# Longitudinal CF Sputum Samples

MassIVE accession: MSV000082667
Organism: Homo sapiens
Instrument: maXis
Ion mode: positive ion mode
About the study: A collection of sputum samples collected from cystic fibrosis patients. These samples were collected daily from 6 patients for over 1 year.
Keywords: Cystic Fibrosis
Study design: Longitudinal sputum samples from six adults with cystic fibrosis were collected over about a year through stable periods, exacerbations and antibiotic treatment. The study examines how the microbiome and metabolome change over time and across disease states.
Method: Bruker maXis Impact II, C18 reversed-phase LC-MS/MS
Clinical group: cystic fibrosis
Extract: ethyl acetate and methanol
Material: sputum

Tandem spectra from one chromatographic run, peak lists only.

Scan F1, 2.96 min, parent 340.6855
above 50% of base peak: 120.0776 / 207.1128
10-50%: 70.0602 / 130.0836 / 248.1616 / 129.0998 / 162.0901 / 84.0758 / 110.0687 / 147.1112 / 144.0786 / 171.1113 / 136.0738 / 208.1168

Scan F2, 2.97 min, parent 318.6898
above 50% of base peak: 110.0680 / 129.0995 / 136.0727 / 237.1345
10-50%: 84.0764 / 166.0593 / 130.0844 / 223.1547 / 70.0600 / 220.1070 / 258.1447 / 240.1341 / 147.1113 / 251.1501

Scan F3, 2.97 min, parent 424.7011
above 50% of base peak: 120.0770
10-50%: 215.1393 / 129.0992 / 70.0598 / 110.0667 / 255.1447 / 155.0789 / 102.0499 / 84.0395 / 136.0750 / 121.0790 / 159.0732 / 272.1703 / 343.2069

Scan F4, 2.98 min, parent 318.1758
above 50% of base peak: 110.0678 / 237.1345 / 166.0598
10-50%: 84.0761 / 129.0997 / 70.0600 / 130.0835 / 220.1078 / 251.1509 / 258.1449 / 209.1388 / 223.1543 / 84.0399 / 147.1110

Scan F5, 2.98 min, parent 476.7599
above 50% of base peak: 110.0681 / 237.1345 / 166.0594
10-50%: 251.1500 / 129.0992 / 220.1081 / 147.1100 / 199.1073 / 258.1442 / 227.1019 / 223.1555 / 276.1552 / 352.1986 / 84.0770

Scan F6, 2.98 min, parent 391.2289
above 50% of base peak: 129.0996 / 86.0918 / 72.0757 / 70.0600 / 84.0762
10-50%: 157.0951 / 141.0993 / 185.1637 / 284.1251 / 147.1097 / 226.1183 / 216.0973 / 244.1292 / 130.0844

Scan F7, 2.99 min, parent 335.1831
above 50% of base peak: 281.1248
10-50%: 124.0843 / 263.1116 / 235.1176 / 120.0625 / 209.1024 / 253.1294 / 110.0668 / 320.1365 / 180.0752 / 264.1007 / 282.1337 / 129.1003 / 84.0776

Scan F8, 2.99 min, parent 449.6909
above 50% of base peak: 209.1024
10-50%: 110.0677 / 70.0606 / 230.1124 / 192.0752 / 181.1066 / 129.0992 / 213.0870 / 166.0611 / 86.0920 / 104.0471 / 84.0767 / 210.1071 / 237.1330

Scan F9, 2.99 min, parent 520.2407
above 50% of base peak: 120.0774
10-50%: 129.0994 / 130.0838 / 147.1116 / 294.1812 / 84.0758 / 110.0677 / 520.2380 / 181.0615 / 102.0515 / 70.0614 / 121.0807 / 84.0403 / 173.1283

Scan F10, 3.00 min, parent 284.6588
above 50% of base peak: 281.1236 / 124.0836
10-50%: 263.1150 / 235.1195 / 264.0978 / 72.0752 / 209.1032 / 180.0764 / 110.0692 / 253.1301 / 237.0981 / 70.0605 / 118.0829 / 190.0923

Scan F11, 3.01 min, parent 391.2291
above 50% of base peak: 129.0997 / 86.0922 / 72.0758 / 70.0602 / 84.0765
10-50%: 157.0957 / 141.1004 / 185.1639 / 147.1108 / 216.0973 / 244.1300 / 284.1250 / 130.0842 / 226.1187

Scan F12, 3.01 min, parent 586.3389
above 50% of base peak: 185.1638 / 436.7481 / 213.1589
10-50%: 86.0916 / 129.0997 / 480.2638 / 72.0759 / 437.2488 / 147.1107 / 284.1245 / 185.0912 / 157.0954 / 70.0600 / 412.2209

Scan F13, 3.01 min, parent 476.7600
above 50% of base peak: 110.0677 / 237.1355
10-50%: 166.0605 / 251.1499 / 129.0993 / 223.1556 / 258.1457 / 209.1394 / 220.1089 / 130.0828 / 227.1036 / 102.0509 / 199.1065 / 70.0603

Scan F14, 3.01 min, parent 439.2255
above 50% of base peak: 110.0676 / 215.1384
10-50%: 143.1158 / 72.0762 / 70.0605 / 227.1026 / 356.1465 / 396.1513 / 221.1026 / 199.1059 / 354.1745 / 267.1092 / 378.1428 / 424.1465

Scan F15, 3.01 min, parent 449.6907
above 50% of base peak: 209.1028
10-50%: 110.0687 / 230.1121 / 181.1085 / 70.0598 / 129.1007 / 166.0587 / 192.0729 / 209.1427 / 237.1356 / 213.0847 / 86.0916 / 308.1694 / 84.0772

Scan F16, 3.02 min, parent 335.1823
above 50% of base peak: 281.1254
10-50%: 263.1142 / 124.0833 / 235.1181 / 320.1351 / 110.0679 / 72.0759 / 253.1304 / 120.0622 / 129.0995 / 74.0553 / 237.0995 / 188.0679 / 86.0923

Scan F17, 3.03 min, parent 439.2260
above 50% of base peak: 110.0680 / 215.1384
10-50%: 227.1030 / 70.0600 / 143.1153 / 356.1470 / 72.0761 / 199.1064 / 396.1555 / 267.1093 / 354.1726 / 221.1027 / 424.1466 / 156.0757

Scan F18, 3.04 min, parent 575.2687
above 50% of base peak: 186.1219
10-50%: 217.1174 / 217.0817 / 201.1203 / 245.0805 / 197.0916 / 129.1009 / 229.1177 / 214.1195 / 215.1033 / 327.1281 / 102.0498 / 70.0606 / 110.0675

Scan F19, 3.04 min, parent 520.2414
above 50% of base peak: 120.0775 / 129.1006 / 147.1105 / 520.2422 / 294.1825
10-50%: 231.0970 / 130.0823 / 84.0757 / 243.1354 / 197.1271 / 84.0400 / 241.0825 / 102.0492 / 213.0868

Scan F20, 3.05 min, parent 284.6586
above 50% of base peak: 281.1256 / 235.1184 / 124.0840
10-50%: 263.1126 / 72.0765 / 180.0746 / 129.0997 / 253.1264 / 86.0903 / 209.1030 / 282.1262 / 84.0750 / 264.1030 / 208.1059

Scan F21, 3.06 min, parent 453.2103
above 50% of base peak: 120.0778
10-50%: 177.1010 / 343.2076 / 129.0986 / 255.1426 / 343.1729 / 240.1282 / 70.0597 / 86.0917 / 167.0888 / 205.0956 / 110.0685 / 281.1267 / 195.0855

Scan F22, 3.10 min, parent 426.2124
above 50% of base peak: 244.1648 / 237.1232 / 217.0820
10-50%: 136.0733 / 70.0603 / 84.0404 / 147.1102 / 102.0516 / 181.0602 / 129.0991 / 110.0672 / 226.1543 / 86.0919 / 84.0766

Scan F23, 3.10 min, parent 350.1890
above 50% of base peak: 156.0749 / 110.0679 / 187.1422
10-50%: 86.0919 / 120.0790 / 269.1636 / 217.0804 / 189.0857 / 142.1198 / 74.0549 / 101.0671 / 129.0996 / 188.1473 / 70.0598

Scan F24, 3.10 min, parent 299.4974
above 50% of base peak: 156.0753 / 159.0900 / 110.0682
10-50%: 129.0978 / 84.0769 / 132.0782 / 170.0569 / 130.0614 / 158.0577 / 120.0769 / 86.0923 / 284.1390 / 227.1118 / 136.0741

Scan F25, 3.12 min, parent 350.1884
above 50% of base peak: 156.0755 / 110.0675 / 187.1438
10-50%: 86.0920 / 189.0853 / 269.1613 / 74.0553 / 142.1197 / 84.0412 / 120.0766 / 102.0505
below 10%: 129.0981 / 217.0813 / 101.0662

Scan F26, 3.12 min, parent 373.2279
above 50% of base peak: 129.0997 / 201.1224
10-50%: 84.0762 / 86.0920 / 240.1346 / 260.1978 / 156.0995
below 10%: 141.1023 / 88.0360 / 371.2295 / 241.1375 / 130.1035 / 243.1710 / 258.1440

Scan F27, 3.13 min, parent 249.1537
above 50% of base peak: 84.0763 / 129.0992
10-50%: 86.0922 / 240.1339 / 85.0351 / 141.1006 / 113.1031
below 10%: 110.0191 / 139.0835 / 222.1225 / 88.0351 / 112.0728 / 111.0892 / 201.1222

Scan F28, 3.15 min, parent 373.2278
above 50% of base peak: 129.0996 / 84.0763 / 201.1227
10-50%: 86.0926 / 240.1357 / 156.1005 / 260.1959 / 202.1264
below 10%: 88.0351 / 110.0679 / 141.1000 / 184.0957 / 130.1031 / 258.1459

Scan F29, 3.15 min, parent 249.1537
above 50% of base peak: 84.0761 / 129.0993
10-50%: 86.0929 / 240.1365 / 141.0993 / 85.0358
below 10%: 113.1063 / 84.0412 / 85.0806 / 130.1031 / 222.1214 / 88.0329 / 102.0506 / 110.0201

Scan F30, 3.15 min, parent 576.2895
above 50% of base peak: 110.0671 / 348.1675
10-50%: 129.0998 / 320.1712 / 576.2900 / 321.1765 / 371.1558 / 234.1457 / 130.0833 / 147.1115 / 84.0763 / 349.1718 / 70.0609 / 229.1565

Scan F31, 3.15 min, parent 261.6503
above 50% of base peak: 120.0778
10-50%: 129.0993 / 116.0671 / 84.0767 / 103.0505
below 10%: 86.0921 / 121.0808 / 209.0890 / 70.0600 / 110.0670 / 226.1175 / 130.1011 / 184.1030 / 130.0850

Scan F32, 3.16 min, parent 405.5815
above 50% of base peak: 129.0994
10-50%: 84.0764 / 86.0920 / 120.0777 / 240.1327 / 110.0660 / 70.0617 / 84.0395 / 136.0730
below 10%: 227.1014 / 197.1664 / 223.1092 / 130.1033 / 222.1220

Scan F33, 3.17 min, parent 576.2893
above 50% of base peak: 110.0671
10-50%: 70.0600 / 129.0994 / 348.1669 / 229.1546 / 86.0919 / 234.1434 / 371.1587 / 147.1113 / 84.0750 / 130.0834 / 321.1737 / 320.1732 / 213.0866

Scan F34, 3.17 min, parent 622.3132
above 50% of base peak: 203.1015 / 540.0066
10-50%: 477.9857 / 231.0977 / 558.0168 / 70.0603 / 455.9902 / 393.9702 / 475.9934 / 359.1541 / 230.1160
below 10%: 129.0993 / 204.1051 / 601.2867

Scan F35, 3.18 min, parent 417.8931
above 50% of base peak: 110.0680 / 129.0995
10-50%: 156.0758 / 72.0757 / 186.0866 / 141.0647 / 319.1397 / 169.0621 / 266.1619 / 158.0930 / 187.1407 / 70.0605 / 181.1027 / 84.0749

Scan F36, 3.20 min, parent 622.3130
above 50% of base peak: 540.0068 / 203.1024
10-50%: 558.0179 / 393.9718 / 477.9940 / 455.9872 / 129.1002 / 475.9953 / 231.0997 / 230.1143 / 541.0078 / 415.9718 / 86.0923 / 187.1058

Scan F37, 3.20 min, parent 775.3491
above 50% of base peak: 302.1368
10-50%: 355.1617 / 286.1382 / 70.0590 / 86.0932 / 303.1385 / 403.1833 / 213.0886 / 373.1714
below 10%: 185.0934 / 474.2231 / 343.1315 / 438.1995 / 456.2086

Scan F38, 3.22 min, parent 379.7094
above 50% of base peak: 136.0731
10-50%: 159.1109 / 129.1006 / 147.1107 / 86.0913 / 310.1781 / 235.1438 / 215.1398 / 84.0766 / 72.0772 / 130.0848 / 120.0778
below 10%: 263.1423 / 70.0582

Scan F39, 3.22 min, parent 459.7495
above 50% of base peak: 130.0839 / 175.1066
10-50%: 173.0910 / 86.0919 / 74.0542 / 145.0948 / 115.0838 / 157.0959 / 357.1883 / 112.0736 / 129.0986 / 269.1256 / 84.0396 / 201.0869

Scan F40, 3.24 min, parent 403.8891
above 50% of base peak: 237.1346 / 110.0678 / 129.0999 / 166.0596
10-50%: 220.1072 / 350.2212 / 84.0766 / 70.0600 / 209.1396 / 251.1499 / 223.1538 / 240.1350 / 72.0760 / 238.1368

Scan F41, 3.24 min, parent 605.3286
above 50% of base peak: 237.1348 / 166.0590 / 110.0674
10-50%: 129.0999 / 220.1064 / 240.1326 / 350.2214 / 251.1514 / 227.1028 / 356.1490 / 451.2653 / 164.1168 / 223.1552 / 199.1079

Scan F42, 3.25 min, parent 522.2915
above 50% of base peak: 185.1638 / 129.0993 / 86.0927
10-50%: 213.1593 / 372.7007 / 244.1295 / 72.0764 / 157.0960 / 284.1250 / 185.0909 / 412.2226 / 226.1186 / 70.0604 / 84.0754

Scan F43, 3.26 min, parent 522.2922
above 50% of base peak: 185.1636 / 86.0924 / 129.0992
10-50%: 72.0763 / 213.1592 / 284.1253 / 372.6987 / 70.0600 / 244.1290 / 185.0917 / 226.1196 / 157.0966 / 84.0760 / 256.1291

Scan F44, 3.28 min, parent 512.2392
above 50% of base peak: 110.0684
10-50%: 116.0671 / 130.0829 / 70.0599 / 175.1051 / 185.0902 / 239.1143 / 86.0929 / 129.1010 / 84.0397 / 155.0809
below 10%: 113.0672 / 215.1392 / 240.1726

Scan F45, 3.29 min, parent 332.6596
above 50% of base peak: 156.0749 / 136.0735
10-50%: 110.0684 / 253.1295 / 235.1184 / 129.1002 / 237.1243 / 120.0770 / 192.1011 / 84.0409 / 86.0926 / 70.0598
below 10%: 84.0762 / 174.0904

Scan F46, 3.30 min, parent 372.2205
above 50% of base peak: 129.0995 / 173.1261 / 229.1539
10-50%: 86.0920 / 84.0772 / 84.0402 / 186.1246 / 110.0701 / 297.1566 / 128.1062
below 10%: 70.0607 / 215.1362 / 129.0606 / 230.1598

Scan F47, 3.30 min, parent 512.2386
above 50% of base peak: 110.0678
10-50%: 116.0671 / 70.0593 / 102.0511 / 86.0915 / 136.0706 / 239.1172 / 267.1094 / 84.0761 / 215.1387 / 120.0784 / 155.0833 / 159.0746 / 129.1007

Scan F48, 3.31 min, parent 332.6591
above 50% of base peak: 156.0748 / 136.0731
10-50%: 110.0681 / 235.1199 / 120.0770 / 253.1306 / 237.1246 / 70.0603 / 239.1122 / 74.0548
below 10%: 192.1017 / 84.0399 / 174.0898 / 322.1511

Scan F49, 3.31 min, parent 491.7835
above 50% of base peak: 244.1663 / 86.0922 / 183.1468
10-50%: 325.1867 / 187.1429 / 231.0976 / 70.0605 / 211.1437 / 197.1252 / 203.1019 / 358.2112 / 142.1203 / 129.0991 / 84.0760

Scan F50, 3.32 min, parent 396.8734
above 50% of base peak: 120.0777
10-50%: 110.0677 / 201.1220 / 225.0981 / 103.0509 / 129.0993
below 10%: 130.0842 / 195.0865 / 121.0816 / 84.0762 / 197.1044 / 282.1212 / 147.1101 / 84.0405

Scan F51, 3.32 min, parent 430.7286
above 50% of base peak: 201.1220
10-50%: 86.0923 / 312.1321 / 141.1003 / 383.1682 / 202.1259 / 229.1216
below 10%: 400.1964 / 156.0997 / 197.1014 / 120.0775 / 183.1120 / 129.0996 / 285.1655

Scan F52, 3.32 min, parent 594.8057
above 50% of base peak: 120.0777 / 110.0667
10-50%: 129.0993 / 263.1020 / 594.8066 / 235.1081 / 147.1098 / 84.0773 / 201.1218 / 86.0917 / 246.1828 / 589.3326 / 572.2883 / 130.0837

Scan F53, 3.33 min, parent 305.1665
above 50% of base peak: 129.0994
10-50%: 84.0763 / 173.1266 / 86.0922 / 209.0910 / 226.1179 / 120.0779 / 184.1071
below 10%: 244.1300 / 294.1824 / 128.1045 / 130.1018 / 139.0838 / 277.1537

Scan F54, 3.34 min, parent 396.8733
above 50% of base peak: 120.0774
10-50%: 110.0678 / 201.1220 / 103.0505
below 10%: 84.0393 / 86.0916 / 121.0830 / 84.0765 / 129.1010 / 130.0825 / 282.1191 / 225.0957 / 197.1037 / 101.0673

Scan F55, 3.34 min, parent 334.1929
above 50% of base peak: 136.0732
10-50%: 239.1137 / 251.1018 / 147.1102 / 110.0689 / 70.0603 / 169.1309 / 129.0995 / 130.0830 / 156.0748 / 278.1512 / 322.1523 / 86.0921 / 146.0556

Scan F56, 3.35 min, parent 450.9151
above 50% of base peak: 110.0679 / 129.0985 / 156.0755
10-50%: 72.0761 / 186.0862 / 143.1161 / 266.1627 / 319.1399 / 209.1049 / 228.1344 / 157.0939 / 203.1027 / 257.1269 / 171.1073

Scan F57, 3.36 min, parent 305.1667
above 50% of base peak: 129.0997 / 84.0762
10-50%: 86.0921 / 173.1271 / 209.0910 / 226.1176 / 120.0784 / 130.1024 / 184.1069
below 10%: 244.1305 / 166.0864 / 128.1045 / 147.1107 / 294.1815

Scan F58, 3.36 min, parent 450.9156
above 50% of base peak: 110.0674 / 129.0999 / 156.0756
10-50%: 72.0756 / 86.0923 / 186.0860 / 143.1148 / 319.1393 / 120.0775 / 257.1254 / 70.0594 / 157.0963 / 209.1006 / 84.0764

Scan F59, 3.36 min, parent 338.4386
above 50% of base peak: 110.0676 / 129.0993
10-50%: 156.0750 / 86.0919 / 171.1128 / 120.0781 / 72.0760 / 228.1346 / 143.1152 / 209.1021 / 84.0759 / 192.0770 / 136.0738
below 10%: 319.1382

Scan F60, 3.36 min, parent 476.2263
above 50% of base peak: 201.1233
10-50%: 86.0921 / 156.0999 / 129.0993 / 187.0704 / 217.0821 / 102.0506 / 120.0771 / 294.1841 / 159.0738 / 147.1095
below 10%: 183.1113 / 141.1004 / 202.1247

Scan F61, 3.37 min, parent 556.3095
above 50% of base peak: 230.1134
10-50%: 214.1178 / 86.0917 / 70.0593 / 72.0743 / 129.1011 / 186.1203 / 215.1395 / 213.0838
below 10%: 155.0813 / 212.1033 / 136.0723 / 343.2001 / 110.0691

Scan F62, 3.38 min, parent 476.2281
above 50% of base peak: 201.1229 / 86.0917
10-50%: 245.0763 / 217.0814 / 227.0654 / 199.0710 / 102.0502 / 129.0992 / 181.0585 / 84.0752 / 120.0783 / 141.1008 / 84.0399 / 156.1008

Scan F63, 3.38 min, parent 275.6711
above 50% of base peak: 110.0673 / 235.1197
10-50%: 166.0596 / 209.1029 / 181.1081 / 207.1242 / 86.0922 / 138.0643 / 162.1000 / 236.1201 / 70.0611
below 10%: 111.0707 / 227.1134 / 136.0857

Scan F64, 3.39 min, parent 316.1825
above 50% of base peak: 129.0994 / 159.0892
10-50%: 186.1212 / 115.0840 / 130.0638 / 84.0765 / 132.0778 / 187.0853 / 246.1821 / 170.0580 / 99.0512
below 10%: 86.0917 / 204.1317 / 120.0788

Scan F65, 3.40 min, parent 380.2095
above 50% of base peak: 201.1225
10-50%: 86.0911 / 110.0670 / 129.1001 / 156.1013 / 141.1012 / 120.0771 / 159.0905 / 115.0828 / 155.0810 / 183.1101 / 209.0989 / 112.0847 / 202.1232

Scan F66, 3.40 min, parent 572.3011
above 50% of base peak: 129.0996 / 203.1029 / 231.0983
10-50%: 216.1354 / 70.0603 / 442.2296 / 185.0917 / 313.1886 / 84.0771 / 240.1349 / 230.1127 / 102.0520 / 140.0684 / 74.0559

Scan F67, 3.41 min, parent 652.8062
above 50% of base peak: 129.0997
10-50%: 544.2101 / 651.2727 / 84.0768 / 226.1175 / 344.1287 / 244.1290 / 213.0874 / 415.1668 / 652.8033 / 102.0519 / 130.0836 / 276.1546 / 86.0915

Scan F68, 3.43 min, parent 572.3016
above 50% of base peak: 129.0993 / 203.1026 / 231.0988 / 216.1344
10-50%: 70.0601 / 442.2309 / 230.1136 / 185.0909 / 313.1840 / 102.0511 / 101.0664 / 84.0759 / 424.2208 / 84.0395

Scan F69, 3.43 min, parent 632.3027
above 50% of base peak: 266.1139 / 203.1008
10-50%: 363.1696 / 335.1723 / 70.0598 / 267.1190 / 476.2566 / 243.1097 / 172.0571 / 448.2579 / 129.0987 / 533.2773 / 86.0922 / 84.0404

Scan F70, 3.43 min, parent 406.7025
above 50% of base peak: 235.1182
10-50%: 110.0690 / 86.0921 / 215.1398 / 166.0589 / 207.1230 / 136.0721 / 197.1271 / 173.0901 / 273.1346 / 70.0609 / 398.1838 / 236.1195 / 84.0757

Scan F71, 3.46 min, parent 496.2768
above 50% of base peak: 110.0679 / 86.0921 / 268.1415 / 399.2383
10-50%: 136.0742 / 251.1155 / 240.1461 / 129.1003 / 286.1529 / 209.0937 / 120.0789 / 201.1237 / 223.1095 / 187.1079

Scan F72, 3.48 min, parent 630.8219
above 50% of base peak: 215.1387
10-50%: 136.0743 / 70.0604 / 203.1008 / 266.1143 / 101.0671 / 216.1417 / 335.1354
below 10%: 244.0921 / 166.0843 / 335.1714 / 172.0742 / 129.1017 / 86.0916

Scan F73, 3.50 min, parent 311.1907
above 50% of base peak: 110.0675 / 86.0919 / 235.1185
10-50%: 157.1320 / 166.0597 / 207.1232 / 181.1084 / 162.0996 / 209.1031 / 70.0601
below 10%: 236.1208 / 219.0884 / 136.0827 / 111.0714

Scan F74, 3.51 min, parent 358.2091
above 50% of base peak: 110.0684
10-50%: 86.0918 / 115.0474 / 159.0755 / 269.1631 / 129.0973 / 157.0578 / 209.1000 / 141.0629 / 232.1405 / 345.2222 / 131.0781 / 84.0396 / 229.1526

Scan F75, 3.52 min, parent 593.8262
above 50% of base peak: 229.1183 / 84.0766 / 129.0993 / 183.1126 / 84.0401
10-50%: 483.3304 / 230.1141 / 86.0922 / 118.0834 / 102.0518 / 101.0675 / 455.3354 / 406.7363 / 342.2521

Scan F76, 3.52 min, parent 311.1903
above 50% of base peak: 110.0677 / 235.1192
10-50%: 86.0919 / 157.1327 / 209.1013 / 207.1213 / 181.1062 / 162.1001 / 166.0569 / 236.1239 / 120.0775 / 70.0589
below 10%: 129.0997 / 136.0768

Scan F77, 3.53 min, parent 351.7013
above 50% of base peak: 170.0582 / 159.0897
10-50%: 132.0777 / 129.0995 / 186.1223 / 84.0764 / 130.0630 / 110.0683 / 267.1786 / 224.1028 / 171.0631
below 10%: 253.1667 / 141.1009 / 72.0753

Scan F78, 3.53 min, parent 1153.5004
above 50% of base peak: 1153.4999
10-50%: 644.2878 / 432.1375 / 860.3587 / 988.4210 / 842.3486 / 941.3492 / 294.1460 / 861.3705 / 989.4283 / 277.1215 / 854.3158 / 942.3378
below 10%: 648.2128

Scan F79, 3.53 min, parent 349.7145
above 50% of base peak: 170.0595 / 159.0896 / 132.0779
10-50%: 129.0997 / 84.0769 / 130.0612 / 86.0923 / 186.1238 / 224.1046 / 110.0687 / 285.1921 / 152.0677 / 72.0750 / 171.0625

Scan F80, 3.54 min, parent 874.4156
above 50% of base peak: 401.2044
10-50%: 213.0863 / 284.1247 / 402.2074 / 456.2093 / 502.2519 / 86.0920 / 286.1406 / 355.1624
below 10%: 874.4146 / 383.1946 / 474.2199 / 343.1246 / 553.2625

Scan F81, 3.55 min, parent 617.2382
above 50% of base peak: 540.0096 / 86.0920
10-50%: 143.1154 / 185.1630 / 558.0215 / 129.1006 / 120.0792 / 201.1236 / 477.9909 / 166.0852 / 110.0665 / 231.1083 / 475.9948 / 213.1607

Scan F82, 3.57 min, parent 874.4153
above 50% of base peak: 401.2043
10-50%: 284.1254 / 213.0867 / 402.2081 / 86.0922 / 456.2108 / 502.2524 / 355.1597 / 286.1411
below 10%: 383.1937 / 874.4122 / 171.0756 / 553.2630 / 474.2172

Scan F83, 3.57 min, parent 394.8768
above 50% of base peak: 110.0677 / 86.0918
10-50%: 157.0588 / 209.1025 / 84.0764 / 223.1543 / 147.1104 / 130.0843 / 143.1152 / 181.1068 / 251.1497 / 115.0473 / 129.0994 / 175.0703

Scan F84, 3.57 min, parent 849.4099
above 50% of base peak: 849.4093 / 348.1674 / 502.2524
10-50%: 110.0679 / 560.2475 / 320.1732 / 503.2564 / 349.1708 / 213.0860 / 484.2445
below 10%: 639.3105 / 314.1333 / 661.2922 / 718.3157

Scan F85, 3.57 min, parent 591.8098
above 50% of base peak: 260.0885 / 110.0677 / 86.0920 / 203.0656
10-50%: 209.1021 / 129.0995 / 130.0828 / 591.8063 / 157.0593 / 147.1115 / 175.0709 / 345.1807 / 84.0758 / 181.1056

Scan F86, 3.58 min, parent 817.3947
above 50% of base peak: 401.2041
10-50%: 213.0863 / 284.1242 / 298.1400 / 201.1225 / 229.1174 / 402.2081 / 399.1882 / 403.1875 / 314.1364
below 10%: 502.2523 / 302.1374 / 383.1938 / 304.1490

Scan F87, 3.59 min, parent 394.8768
above 50% of base peak: 110.0677 / 86.0920
10-50%: 209.1032 / 84.0760 / 130.0832 / 157.0590 / 223.1539 / 120.0777 / 143.1159 / 181.1059 / 147.1116 / 115.0473 / 129.0989 / 175.0690

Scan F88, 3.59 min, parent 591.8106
above 50% of base peak: 260.0883 / 110.0677 / 86.0919 / 203.0660
10-50%: 209.1019 / 129.0988 / 147.1102 / 157.0578 / 223.1538 / 175.0695 / 130.0838 / 251.1473 / 591.8140 / 489.2686

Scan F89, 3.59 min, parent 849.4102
above 50% of base peak: 849.4100 / 348.1675 / 502.2522
10-50%: 110.0675 / 560.2459 / 320.1694 / 213.0865 / 314.1362 / 349.1747 / 661.2915 / 503.2552 / 808.0059 / 639.3058
below 10%: 484.2426

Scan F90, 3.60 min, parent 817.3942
above 50% of base peak: 401.2046
10-50%: 284.1239 / 213.0861 / 201.1225 / 298.1389 / 399.1876 / 402.2062 / 229.1192 / 502.2494
below 10%: 70.0599 / 185.0901 / 316.1514 / 383.1932 / 314.1364

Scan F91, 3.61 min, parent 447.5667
above 50% of base peak: 110.0680 / 86.0923 / 129.0992 / 84.0763
10-50%: 157.0583 / 201.1223 / 209.1024 / 186.1223 / 120.0776 / 215.1020 / 136.0735 / 215.1407 / 175.0700 / 115.0456
